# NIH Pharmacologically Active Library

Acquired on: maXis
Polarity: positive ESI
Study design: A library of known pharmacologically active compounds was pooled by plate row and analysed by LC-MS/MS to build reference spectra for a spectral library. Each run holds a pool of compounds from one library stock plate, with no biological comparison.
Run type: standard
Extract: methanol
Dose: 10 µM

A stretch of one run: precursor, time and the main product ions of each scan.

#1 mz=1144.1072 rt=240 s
223.0937  100 / 848.7560  28 / 190.2261  28 / 158.9657  26 / 102.0833  25 / 745.2064  25 / 574.2856  25 / 500.4192  24 / 592.9029  24 / 1139.9797  24 / 435.9845  23 / 698.1746  23 / 855.8433  23 / 752.1065  22 / 616.5229  21 / 718.1639  21 / 228.1254  21 / 896.7091  21 / 839.3361  20 / 945.0005  19 / 1115.8884  19 / 224.0909  18 / 858.7124  18 / 227.1284  18 / 616.3104  17 / 944.0049  17 / 749.7067  17 / 985.9090  16

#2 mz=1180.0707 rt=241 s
259.0535  100 / 944.0097  38 / 788.6712  25 / 259.1284  24 / 831.6675  22 / 261.0629  21 / 260.1347  21 / 943.9503  20 / 841.9393  18 / 811.2054  18 / 816.1222  18 / 843.4523  16 / 260.0541  15 / 261.1401  15 / 269.1320  15 / 945.0145  15 / 105.9483  14 / 897.8007  14 / 919.1878  14 / 340.3869  14 / 995.2247  14 / 1020.6143  14 / 860.1483  13 / 760.7837  13 / 780.5870  13 / 882.5625  13 / 222.1407  12 / 334.8317  12

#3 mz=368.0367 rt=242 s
141.0126  100 / 294.0375  59 / 326.6548  48 / 302.8689  45 / 115.8605  38 / 228.0233  36 / 141.8796  36 / 210.9125  35 / 359.2444  33 / 270.9211  33 / 203.0552  31 / 239.0702  30 / 297.9014  30 / 357.2064  29 / 231.0388  28 / 267.1537  27 / 327.2234  27 / 351.0301  26 / 188.7822  25 / 180.9989  24 / 211.0253  24 / 141.8179  21 / 217.0412  21 / 279.9554  21 / 267.0105  20 / 132.0808  19 / 350.0314  18 / 256.1338  12

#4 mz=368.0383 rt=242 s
141.0092  100 / 276.1122  25 / 140.0741  25 / 322.8742  20 / 163.0343  20 / 158.9683  19 / 298.9880  19 / 198.0885  18 / 253.1514  18 / 113.9998  17 / 300.0904  16 / 67.9845  16 / 218.0481  16 / 134.9626  16 / 163.0954  16 / 232.9275  15 / 219.9391  14 / 322.0379  14 / 143.0032  13 / 352.8710  12 / 199.0253  11 / 347.3369  10 / 321.8343  9 / 141.1267  4

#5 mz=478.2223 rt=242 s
451.2153  100 / 408.1702  89 / 409.1760  72 / 452.2063  47 / 394.1573  45 / 134.1360  28 / 313.1279  27 / 298.0801  27 / 91.0525  26 / 227.1316  25 / 329.8752  25 / 338.8501  25 / 155.0527  24 / 315.1246  24 / 287.1142  23 / 411.8496  22 / 274.8965  22 / 208.1984  21 / 366.1376  21 / 404.1506  21 / 135.0875  21 / 361.1484  21 / 315.0955  20 / 453.2417  20 / 171.0601  18 / 407.7318  18 / 436.1802  18 / 269.0929  17

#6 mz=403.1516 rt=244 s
290.0310  100 / 98.0947  90 / 126.1260  67 / 211.0469  28 / 243.0382  24 / 258.0588  22 / 184.9893  20 / 44.9258  15 / 271.7343  14 / 127.1333  14 / 178.9829  14 / 209.9598  14 / 92.0178  13 / 299.0948  13 / 386.2550  13 / 121.0332  13 / 202.1063  13 / 164.9818  13 / 111.1028  12 / 128.1418  12 / 177.9114  12 / 120.1327  12 / 75.1039  12 / 143.0047  12 / 162.9963  12 / 179.0726  12 / 198.1474  11 / 126.1634  11

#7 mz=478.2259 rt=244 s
451.2075  100 / 394.1485  92 / 409.1804  92 / 452.2091  82 / 396.1638  48 / 105.0304  44 / 206.8794  42 / 366.1701  42 / 408.1692  42 / 283.0713  41 / 159.0687  39 / 193.1086  39 / 269.0864  37 / 226.9127  36 / 215.0314  33 / 243.0506  33 / 406.4588  33 / 287.1244  33 / 359.1172  31 / 423.1883  31 / 478.2271  31 / 273.0845  30 / 310.2009  30 / 366.3072  30 / 217.9365  30 / 451.2693  30 / 180.0523  29 / 444.7310  28

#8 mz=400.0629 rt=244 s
141.0074  100 / 126.1247  64 / 290.0255  42 / 217.0363  37 / 98.0935  35 / 182.0234  35 / 161.9763  34 / 339.3596  27 / 125.0180  27 / 146.9769  26 / 295.0173  26 / 115.0308  24 / 141.0369  24 / 147.0275  23 / 166.0625  23 / 202.1023  23 / 211.0438  23 / 272.9036  22 / 281.0052  22 / 370.0117  22 / 115.0137  22 / 135.0389  22 / 151.9922  22 / 153.0005  22 / 224.0822  21 / 321.2169  20 / 184.0160  20 / 199.0056  20

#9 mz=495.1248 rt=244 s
259.0554  100 / 260.0573  53 / 437.2076  33 / 215.0752  31 / 269.1223  29 / 209.0782  28 / 350.0501  27 / 216.9474  23 / 245.0375  23 / 229.0976  23 / 261.0659  22 / 280.2087  22 / 377.8479  21 / 355.2118  20 / 144.8826  19 / 327.8323  19 / 450.2044  19 / 394.1341  18 / 342.2256  18 / 354.0836  17 / 258.0199  17 / 282.1277  15 / 308.8982  11 / 440.3178  7 / 252.9330  6

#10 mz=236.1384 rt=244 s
142.1203  100 / 150.0233  51 / 149.0222  41 / 105.0672  35 / 136.0509  32 / 174.9951  29 / 94.0374  28 / 221.1304  28 / 138.0485  27 / 66.9936  26 / 212.0878  24 / 208.9257  23 / 138.9527  21 / 143.0342  20 / 129.0356  19 / 198.9158  15 / 139.9422  13 / 168.9166  10 / 185.9651  10 / 138.9691  9

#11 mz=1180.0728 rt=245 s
259.0560  100 / 943.9982  49 / 260.0569  37 / 944.9525  30 / 703.0484  26 / 945.0042  23 / 107.9801  23 / 709.0141  22 / 457.3699  21 / 699.8065  21 / 258.1190  20 / 139.0372  20 / 175.0320  19 / 299.1912  19 / 933.5455  19 / 787.6265  17 / 704.8281  15 / 261.1466  15 / 278.0704  15 / 817.3170  15 / 161.0202  15 / 235.1351  15 / 261.0662  15 / 731.7822  15 / 983.6238  14 / 759.0555  14 / 820.2672  13 / 967.8938  13

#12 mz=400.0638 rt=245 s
141.0112  100 / 98.0948  45 / 121.0266  39 / 126.1228  34 / 329.0876  25 / 115.0304  25 / 196.1073  25 / 79.8815  25 / 166.9820  24 / 63.9721  24 / 331.2105  23 / 135.0389  22 / 184.9866  22 / 290.0343  22 / 298.9330  22 / 167.0077  21 / 295.0175  21 / 91.8938  21 / 144.0166  21 / 202.9759  21 / 281.0122  21 / 289.1346  21 / 321.0421  21 / 237.0986  20 / 276.9530  20 / 203.0042  19 / 129.0514  19 / 217.0500  19

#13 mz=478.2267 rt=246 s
91.0562  100 / 451.2124  85 / 315.0954  80 / 394.1557  53 / 452.2101  51 / 359.1328  50 / 269.0908  49 / 341.9311  49 / 223.0971  45 / 452.2381  45 / 179.9642  41 / 254.0747  41 / 190.9324  40 / 313.2054  39 / 433.0681  39 / 459.2874  38 / 148.1095  37 / 359.2446  37 / 226.0889  36 / 408.1713  36 / 410.1726  36 / 226.1308  35 / 197.9989  33 / 188.0665  32 / 382.3609  32 / 424.8359  32 / 389.9998  31 / 392.9495  31

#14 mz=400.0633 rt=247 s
323.0127  100 / 141.0116  98 / 295.0205  58 / 121.0287  50 / 281.0034  39 / 97.9905  27 / 202.1124  26 / 136.0515  24 / 182.9239  24 / 197.1398  24 / 227.0114  24 / 167.0152  24 / 198.9998  23 / 52.0780  23 / 105.0711  23 / 369.0242  23 / 142.0155  22 / 172.0819  22 / 200.0119  22 / 218.0509  22 / 73.9868  22 / 126.0213  21 / 246.0447  21 / 153.0048  20 / 295.1866  20 / 324.0244  20 / 329.0837  20 / 228.0382  20

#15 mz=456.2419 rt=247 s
413.1712  100 / 215.1183  89 / 242.1206  86 / 193.0697  77 / 174.0907  72 / 338.3883  71 / 411.1750  68 / 116.8911  60 / 155.0724  60 / 140.0598  59 / 160.0693  58 / 216.9003  57 / 372.8577  54 / 325.9175  53 / 397.1743  53 / 202.1089  51 / 144.0810  48 / 410.1727  47 / 117.0504  46 / 266.1330  46 / 159.0647  45 / 423.1838  45 / 423.2166  45 / 324.2094  43 / 121.0265  41 / 199.0882  41 / 289.0362  40 / 422.1976  40

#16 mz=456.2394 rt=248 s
215.1156  100 / 423.1917  74 / 422.1826  61 / 407.1710  54 / 174.0885  53 / 412.1833  52 / 424.1947  49 / 189.1013  49 / 242.1255  47 / 439.2135  46 / 427.2121  33 / 394.1339  32 / 243.1392  31 / 222.0932  30 / 216.1236  30 / 456.2365  29 / 266.1278  29 / 190.1246  27 / 191.2323  27 / 198.0923  27 / 393.2571  27 / 365.1080  26 / 170.9325  26 / 187.0850  26 / 172.0715  25 / 201.0972  25 / 410.1877  25 / 290.7239  25

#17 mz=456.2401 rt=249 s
242.1276  100 / 215.1165  62 / 174.0895  37 / 423.1940  20 / 395.1639  19 / 412.1920  18 / 243.1299  18 / 397.1718  16 / 160.0761  16 / 424.1906  16 / 189.0999  16 / 201.0993  15 / 409.1595  15 / 297.1624  14 / 408.1747  13 / 422.1779  12 / 266.1263  12 / 410.1909  12 / 198.0893  12 / 280.1452  11 / 407.1596  11 / 249.0970  10 / 425.1900  10 / 159.0686  10 / 368.1531  10 / 199.0859  9 / 224.0928  9 / 251.1035  9

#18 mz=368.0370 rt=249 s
141.0111  100 / 142.0158  28 / 235.8804  21 / 134.0669  20 / 140.9022  20 / 132.0808  20 / 153.0034  18 / 322.0308  17 / 154.9957  17 / 308.1535  17 / 293.9298  16 / 232.9701  15 / 186.1199  15 / 307.1341  15 / 102.0892  15 / 162.0675  14 / 167.0952  14 / 100.9923  14 / 300.1353  14 / 246.9011  13 / 66.9040  13 / 204.0492  12 / 108.1125  11 / 145.0480  11 / 294.0231  11 / 313.2125  11 / 341.2322  11 / 141.0416  11

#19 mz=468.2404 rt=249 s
424.2006  100 / 410.1876  50 / 224.1063  39 / 425.1967  39 / 225.1113  38 / 381.1631  32 / 158.0812  30 / 451.2137  28 / 174.1003  28 / 409.1693  27 / 314.8597  27 / 391.1721  27 / 254.1236  24 / 197.0897  24 / 210.0988  24 / 412.2093  24 / 396.2113  23 / 426.2079  23 / 172.0742  23 / 201.1044  23 / 239.2519  22 / 394.1586  22 / 351.1663  22 / 395.1682  22 / 194.0945  21 / 227.1251  21 / 239.0950  21 / 289.1955  21

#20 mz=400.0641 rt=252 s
141.0115  100 / 125.0153  34 / 281.0033  28 / 153.0037  23 / 323.0159  21 / 184.9892  19 / 199.0070  16 / 216.0326  16 / 282.0005  16 / 202.1061  12 / 115.0285  12 / 126.0102  12 / 187.0904  12 / 130.0300  11 / 151.1149  11 / 225.0574  11 / 258.9573  11 / 160.9872  10 / 297.0239  10 / 182.0259  10 / 276.9926  10 / 135.0456  10 / 136.0445  10 / 169.9969  10 / 276.9395  10 / 280.8819  10 / 295.0233  10 / 49.9330  9

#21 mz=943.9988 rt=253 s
849.8175  100 / 786.7435  82 / 245.0681  81 / 785.7111  81 / 494.9576  79 / 669.4403  79 / 688.7453  79 / 500.8067  75 / 774.6477  74 / 235.0952  72 / 496.4909  70 / 425.6646  68 / 606.7323  67 / 541.1367  61 / 628.2565  60 / 374.8628  56 / 732.6864  54 / 444.7768  51 / 510.8114  51 / 550.6981  49 / 760.6899  49 / 701.6763  47 / 704.4471  47 / 573.4322  46 / 423.8720  39 / 928.4070  37 / 606.5264  33 / 707.9116  33

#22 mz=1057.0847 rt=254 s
943.9639  100 / 945.0217  48 / 909.7256  33 / 650.0697  32 / 616.8640  30 / 630.7235  30 / 1013.0419  30 / 898.5757  29 / 945.9861  29 / 944.1198  28 / 463.9226  27 / 823.9532  27 / 877.0067  27 / 937.7274  27 / 632.7496  24 / 723.7220  24 / 791.6473  24 / 204.0860  23 / 643.7366  23 / 678.6074  23 / 796.2798  22 / 782.7958  21 / 950.9083  20 / 401.9526  18 / 158.9606  17 / 944.4745  17 / 1042.2002  17 / 818.7452  16

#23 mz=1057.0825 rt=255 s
943.9839  100 / 134.9995  71 / 944.9788  53 / 718.6870  52 / 624.7444  43 / 829.7112  40 / 793.1211  39 / 64.0756  39 / 136.0673  39 / 654.7726  32 / 904.7499  31 / 472.8828  30 / 737.8192  30 / 897.7051  30 / 648.7917  29 / 879.9034  29 / 569.1744  28 / 641.0681  28 / 654.6809  28 / 697.8488  27 / 521.8105  26 / 898.8802  26 / 833.7466  25 / 945.9496  25 / 965.0593  21 / 1001.4569  21 / 802.6790  20 / 805.2299  20

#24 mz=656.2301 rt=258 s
303.0296  100 / 346.0538  63 / 348.0558  62 / 305.0091  55 / 207.0666  54 / 301.0351  47 / 291.1655  39 / 349.0481  33 / 257.9897  30 / 285.9858  27 / 385.0365  24 / 112.9271  24 / 399.0294  24 / 256.9756  23 / 426.0811  23 / 285.9573  23 / 221.1008  22 / 206.0589  21 / 224.0874  21 / 287.9843  21 / 302.0433  21 / 201.8687  20 / 266.1228  20 / 277.0293  20 / 300.8875  20 / 276.0165  20 / 422.8077  20 / 126.1355  19

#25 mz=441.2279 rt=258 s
227.1172  100 / 229.0986  29 / 186.0918  24 / 199.0815  24 / 96.9275  21 / 228.1175  18 / 239.1289  18 / 339.1031  18 / 263.0995  16 / 272.8840  16 / 376.2634  16 / 187.0954  15 / 185.0853  15 / 397.2144  15 / 226.9937  14 / 404.1388  14 / 322.0023  14 / 222.9069  14 / 271.9576  14 / 344.8598  13 / 184.0611  13 / 439.1826  13 / 212.0950  13 / 155.0776  12 / 196.0684  12 / 213.1071  12 / 135.0505  12 / 174.0906  12

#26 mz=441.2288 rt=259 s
227.1161  100 / 199.0863  28 / 228.1190  24 / 212.0916  21 / 172.0733  20 / 184.0662  13 / 186.0896  13 / 198.0908  12 / 184.0968  10 / 187.0966  8 / 229.1236  8 / 168.0688  8 / 183.0660  7 / 210.0858  7 / 175.0888  6 / 155.0674  5 / 57.9367  5 / 99.0099  5 / 97.9689  5 / 166.0650  5 / 185.0678  5 / 115.0500  5 / 154.0580  5 / 187.0497  5 / 136.9399  4 / 148.1277  4 / 176.0605  4 / 114.9262  4

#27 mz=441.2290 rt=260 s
227.1158  100 / 199.0856  18 / 187.0976  15 / 228.1199  10 / 198.0896  9 / 184.0673  6 / 154.0607  6 / 200.0884  5 / 184.0949  5 / 172.0725  5 / 174.0890  4 / 185.1030  4 / 213.0963  4 / 212.0944  4 / 229.1204  3 / 155.0676  3 / 186.0895  3 / 167.0694  3

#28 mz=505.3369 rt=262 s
123.1180  100 / 295.1391  95 / 248.1663  91 / 399.4505  84 / 465.8238  82 / 254.1850  80 / 315.0434  78 / 129.9688  71 / 291.1180  71 / 323.2321  71 / 271.8525  69 / 332.2292  67 / 143.1199  64 / 304.9336  64 / 201.9281  62 / 279.1502  62 / 296.1966  62 / 376.1707  62 / 332.8463  60 / 494.7677  60 / 333.1913  58 / 429.2824  58 / 354.8818  56 / 454.7092  56 / 411.7286  55 / 417.1501  53 / 499.8945  51 / 425.9781  45

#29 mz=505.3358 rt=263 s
505.3351  100 / 240.9360  6 / 305.1632  5 / 429.3032  5 / 236.9520  4 / 287.1245  4 / 331.0333  4 / 491.2986  4 / 498.6805  4 / 134.9974  4 / 158.9609  4 / 262.9511  4 / 341.0045  4 / 483.1839  4 / 260.7609  4 / 199.9419  4 / 430.3018  3 / 432.8613  3 / 482.5235  3 / 243.8987  3 / 93.8716  3 / 277.1454  3 / 447.2828  3 / 124.0673  3 / 380.8798  3 / 410.8407  3 / 283.8389  3 / 284.8626  3

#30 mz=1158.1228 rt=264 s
237.1079  100 / 140.9613  19 / 687.8900  19 / 350.9484  18 / 238.1157  17 / 933.0415  17 / 235.1383  17 / 133.9818  16 / 296.1248  16 / 239.1597  16 / 507.1883  16 / 943.9896  15 / 1060.7963  15 / 239.9484  15 / 311.1975  14 / 943.9471  14 / 241.0630  14 / 250.1772  14 / 483.2933  14 / 855.8465  14 / 534.7576  13 / 778.5649  13 / 973.9725  12 / 835.6740  12 / 861.9247  12 / 945.9753  12 / 229.9753  11 / 816.0150  11

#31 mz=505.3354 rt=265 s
505.3320  100 / 342.3952  4 / 287.0368  4 / 426.3759  3 / 465.7169  3 / 488.1052  3 / 215.1658  3 / 125.0514  3 / 377.8094  3 / 234.1809  3 / 465.1974  3 / 429.2948  3 / 341.7399  3 / 460.1497  3 / 487.4062  3 / 256.8703  3 / 503.1328  3 / 295.1460  3 / 380.8835  3 / 229.1459  3 / 347.1442  3 / 447.3710  3 / 476.2175  3 / 317.7909  2 / 339.2718  2 / 151.9604  2 / 189.0176  2 / 308.9298  2

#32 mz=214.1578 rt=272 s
171.1021  100 / 172.1068  53 / 214.1554  52 / 156.0779  43 / 185.9243  35 / 154.0702  30 / 155.0699  29 / 118.9400  28 / 129.0717  27 / 132.0761  27 / 158.0933  26 / 166.9561  26 / 87.9604  25 / 136.0190  23 / 131.0738  22 / 157.0835  22 / 104.9590  21 / 123.9652  20 / 73.1060  18 / 133.9631  18 / 195.0244  17 / 144.0834  15 / 109.0624  14 / 171.2162  8

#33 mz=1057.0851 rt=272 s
943.9780  100 / 944.0586  67 / 158.0185  53 / 418.9240  52 / 136.0742  49 / 327.9113  46 / 628.7355  45 / 256.0190  43 / 698.7164  41 / 970.5203  38 / 709.7557  36 / 910.5722  36 / 134.9602  35 / 465.1753  34 / 629.7990  34 / 666.7342  34 / 804.6310  34 / 922.0136  34 / 944.9762  33 / 756.8630  32 / 910.2239  32 / 662.7417  31 / 664.0695  30 / 714.7330  30 / 921.7840  30 / 926.8489  29 / 789.6884  26 / 727.1583  25

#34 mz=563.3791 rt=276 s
563.3779  100 / 154.0110  8 / 285.1042  8 / 129.9869  7 / 356.8942  7 / 443.5018  7 / 429.1543  7 / 404.0185  7 / 406.1176  7 / 382.8435  7 / 470.7946  7 / 338.1286  6 / 264.1076  6 / 457.1570  6 / 432.4800  6 / 430.8134  6 / 515.2929  6 / 483.1965  6 / 240.1702  5 / 337.1850  5 / 561.3428  5 / 561.7579  4 / 447.2907  4 / 347.9343  4 / 501.0118  4 / 476.9689  3 / 385.2112  3 / 556.7684  3

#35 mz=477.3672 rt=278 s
250.1744  100 / 210.1234  25 / 251.1792  18 / 157.1915  13 / 244.1443  12 / 203.0949  11 / 236.9852  11 / 177.8237  11 / 308.2373  11 / 105.1079  10 / 176.0736  10 / 174.9898  10 / 179.0201  9 / 123.1157  9 / 265.0432  9 / 227.2215  9 / 390.0547  9 / 251.1126  8 / 164.9996  8 / 252.1269  8 / 266.1454  8 / 298.0732  8 / 355.3880  8 / 205.1253  7 / 451.1677  7 / 132.0762  7 / 261.9158  7 / 429.1956  7

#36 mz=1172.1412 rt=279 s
251.1237  100 / 252.1298  16 / 530.4666  11 / 892.2388  10 / 102.9944  10 / 250.1699  10 / 777.0485  9 / 996.5938  9 / 232.7512  9 / 824.8735  8 / 260.1695  8 / 874.7743  8 / 338.1469  8 / 159.9107  7 / 337.1228  7 / 845.2169  7 / 1088.5385  7 / 195.1357  7 / 207.1341  7 / 269.1352  7 / 839.8901  7 / 943.9905  7 / 510.6631  6 / 784.8690  6 / 184.1698  6 / 1091.1011  6 / 252.2274  6 / 646.7855  6

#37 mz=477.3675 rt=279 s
250.1758  100 / 251.1752  32 / 251.1248  31 / 217.8335  16 / 249.9345  14 / 361.2731  13 / 195.8091  13 / 107.0740  13 / 148.1058  11 / 72.0834  11 / 266.1395  11 / 210.1259  10 / 440.1756  10 / 204.1884  10 / 202.1146  10 / 229.8996  10 / 252.1205  9 / 266.1655  9 / 189.0038  9 / 252.1832  9 / 336.9839  9 / 187.0169  9 / 218.7717  9 / 408.1819  8 / 93.0459  8 / 395.1579  8 / 413.2846  8 / 222.0042  8

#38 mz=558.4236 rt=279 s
350.4038  100 / 373.4422  98 / 365.8233  92 / 45.0459  90 / 530.2787  90 / 285.0941  82 / 499.2979  82 / 100.9663  76 / 340.1409  76 / 527.7471  76 / 223.1088  75 / 250.1781  73 / 287.8396  69 / 423.9008  67 / 403.1147  63 / 499.5381  63 / 212.0587  59 / 296.1928  57 / 319.9053  57 / 493.2367  57 / 322.6702  53 / 468.0905  43 / 375.1712  29 / 287.0837  25 / 332.1673  24 / 352.4149  24

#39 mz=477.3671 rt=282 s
250.1743  100 / 456.3149  13 / 252.1802  13 / 247.1358  13 / 460.8073  12 / 221.7672  12 / 354.9456  12 / 431.1897  11 / 332.8694  11 / 230.0808  10 / 287.9276  10 / 200.0628  10 / 226.0889  10 / 318.9699  10 / 394.1499  10 / 429.2700  10 / 315.8423  9 / 260.9119  9 / 256.0001  9 / 303.0388  9 / 370.1381  9 / 367.1916  8 / 375.1908  8 / 350.2550  7 / 199.0281  7 / 251.1733  7 / 312.9836  7 / 468.9267  7

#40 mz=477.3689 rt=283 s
250.1751  100 / 251.1810  38 / 355.3546  20 / 395.0951  19 / 299.1053  19 / 242.0960  18 / 251.0626  18 / 228.8117  18 / 211.0891  17 / 362.8528  17 / 146.0037  17 / 254.8297  16 / 298.7302  16 / 135.0090  16 / 252.1758  15 / 315.0966  15 / 217.0267  14 / 253.0566  14 / 331.2144  14 / 200.1136  14 / 311.1097  14 / 354.9045  14 / 220.9796  13 / 354.0089  13 / 412.8604  13 / 262.1609  12 / 377.8598  11 / 475.3026  10

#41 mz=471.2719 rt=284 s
250.1773  100 / 247.1267  61 / 265.1310  19 / 358.0160  15 / 261.1307  14 / 469.5737  14 / 345.1039  13 / 200.0995  12 / 222.9932  12 / 355.0658  12 / 89.9523  12 / 224.9204  12 / 299.1225  12 / 248.1298  11 / 323.2179  11 / 215.1191  10 / 294.8281  10 / 176.0606  10 / 260.0703  10 / 339.2206  10 / 270.1063  10 / 253.1168  9 / 266.1509  9 / 364.9297  9 / 251.1888  9 / 286.8278  8 / 306.7926  8 / 430.8759  8

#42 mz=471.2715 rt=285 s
247.1285  100 / 250.1787  42 / 281.0056  21 / 248.1364  21 / 287.9108  20 / 287.0233  19 / 123.1136  19 / 356.9772  19 / 256.9214  18 / 241.0935  17 / 174.0880  16 / 251.1846  16 / 371.2112  16 / 188.9793  16 / 294.9100  16 / 227.1617  16 / 236.1954  16 / 274.0426  16 / 361.2848  16 / 89.9768  15 / 249.0765  15 / 251.1193  14 / 374.0197  13 / 127.9639  13 / 265.1439  13 / 246.3011  12 / 79.9367  12 / 120.0738  12

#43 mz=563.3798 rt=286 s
563.3746  100 / 561.3573  75 / 275.0745  36 / 455.3966  32 / 216.0686  31 / 390.9789  29 / 371.8514  28 / 310.9092  26 / 331.1776  25 / 458.9843  23 / 334.7223  23 / 407.2132  23 / 454.8573  23 / 301.8374  21 / 374.9321  21 / 410.8885  21 / 300.9217  21 / 332.8713  20 / 335.0574  20 / 337.2799  19 / 498.9065  19 / 479.3799  18 / 337.1091  17 / 420.8328  17 / 458.1361  15 / 532.8759  14 / 554.3333  13 / 349.4245  10

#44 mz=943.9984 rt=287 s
944.0117  100 / 728.0873  57 / 591.8567  53 / 481.2339  50 / 596.7720  50 / 801.7825  47 / 271.0062  45 / 671.7031  45 / 232.8940  43 / 680.9064  42 / 393.1544  41 / 765.6938  41 / 941.8280  41 / 607.8557  39 / 564.7432  36 / 757.4601  35 / 577.7491  34 / 686.2769  34 / 698.7902  34 / 704.8805  34 / 325.1455  33 / 628.7108  32 / 661.7687  32 / 716.1280  32 / 472.8134  31 / 452.0515  28 / 641.7183  28 / 812.0217  28

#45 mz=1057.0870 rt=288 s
944.0049  100 / 943.9669  32 / 67.0245  30 / 864.1982  30 / 129.9097  30 / 799.2258  28 / 432.7241  24 / 602.8654  24 / 621.0733  24 / 745.0599  24 / 836.0872  24 / 944.9985  24 / 861.6606  24 / 672.7146  23 / 881.6578  23 / 783.6260  22 / 900.9700  22 / 945.0621  22 / 220.9290  22 / 648.7308  22 / 678.7060  22 / 716.3357  21 / 1029.6633  20 / 741.9392  20 / 501.1230  19 / 892.3041  19 / 1025.6372  19 / 919.4350  18

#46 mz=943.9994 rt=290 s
261.3267  100 / 546.6330  95 / 758.7977  88 / 585.8389  81 / 273.0844  78 / 158.9583  73 / 274.0029  73 / 443.8079  69 / 261.1562  68 / 521.0244  61 / 594.3387  59 / 876.5887  56 / 392.2001  54 / 783.8548  54 / 941.0040  54 / 396.0211  49 / 562.7822  47 / 193.0449  46 / 528.8132  46 / 560.9280  46 / 319.1547  44 / 593.1263  42 / 552.9427  41 / 776.1890  41 / 747.0609  39 / 565.8981  36 / 883.9645  34 / 776.3776  32

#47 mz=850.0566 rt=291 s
808.0049  100 / 251.1192  50 / 227.9783  46 / 409.8243  45 / 496.8550  45 / 301.1187  40 / 472.9743  37 / 616.3010  36 / 629.7595  36 / 267.1147  35 / 732.1913  34 / 675.9688  33 / 310.9059  31 / 544.8754  31 / 680.4030  30 / 250.9457  29 / 277.9376  29 / 519.2676  29 / 532.7614  29 / 688.1191  29 / 805.7612  29 / 808.9731  29 / 157.0842  29 / 691.0408  29 / 542.2396  28 / 641.7085  27 / 555.7358  26 / 819.2698  25

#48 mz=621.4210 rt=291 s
621.4174  100 / 116.0706  3 / 216.1302  3 / 337.8579  3 / 356.7025  3 / 454.7982  3 / 116.9557  3 / 534.3108  3 / 299.1808  3 / 467.2471  3 / 552.3111  3 / 110.9874  3 / 332.2218  3 / 431.4955  2 / 472.3031  2 / 472.8440  2 / 288.9044  2 / 317.8014  2 / 364.8077  2 / 487.3137  2 / 275.3224  2 / 389.2768  2 / 469.8321  2 / 305.8935  2 / 546.7493  2 / 591.6729  2 / 250.1707  2 / 321.7879  2

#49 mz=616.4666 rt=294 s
480.0338  100 / 359.9199  89 / 452.9533  83 / 309.9343  79 / 376.1857  79 / 594.0812  79 / 410.9006  77 / 319.9266  74 / 498.5064  72 / 331.0002  70 / 500.7532  68 / 345.8692  66 / 432.8524  64 / 487.3309  64 / 554.0147  60

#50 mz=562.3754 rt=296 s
362.2612  100 / 446.8780  84 / 336.9107  75 / 388.2836  72 / 219.1702  70 / 124.1203  66 / 135.0041  64 / 267.3324  58 / 419.0054  58 / 502.7460  55 / 166.7915  50 / 220.1810  50 / 285.7934  50 / 531.2368  50 / 288.9245  49 / 292.1441  49 / 353.0166  47 / 373.1690  47 / 266.9323  46 / 411.0216  45 / 414.4263  45 / 286.9622  43 / 295.1900  42 / 395.9653  42 / 294.9233  41 / 212.0615  38 / 218.9041  38 / 245.9822  36

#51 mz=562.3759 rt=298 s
320.2184  100 / 304.1516  98 / 313.2015  92 / 228.0832  90 / 157.0663  88 / 285.1981  84 / 353.1923  84 / 250.1799  82 / 316.8579  82 / 262.0762  80 / 452.7964  80 / 203.0352  78 / 348.9483  76 / 374.0307  76 / 301.8372  74 / 379.1252  70 / 358.8180  66 / 478.6696  66 / 241.0746  64 / 146.9767  62 / 430.1317  60 / 137.0189  58 / 406.8275  58 / 449.2836  48 / 193.9307  44 / 418.7365  24
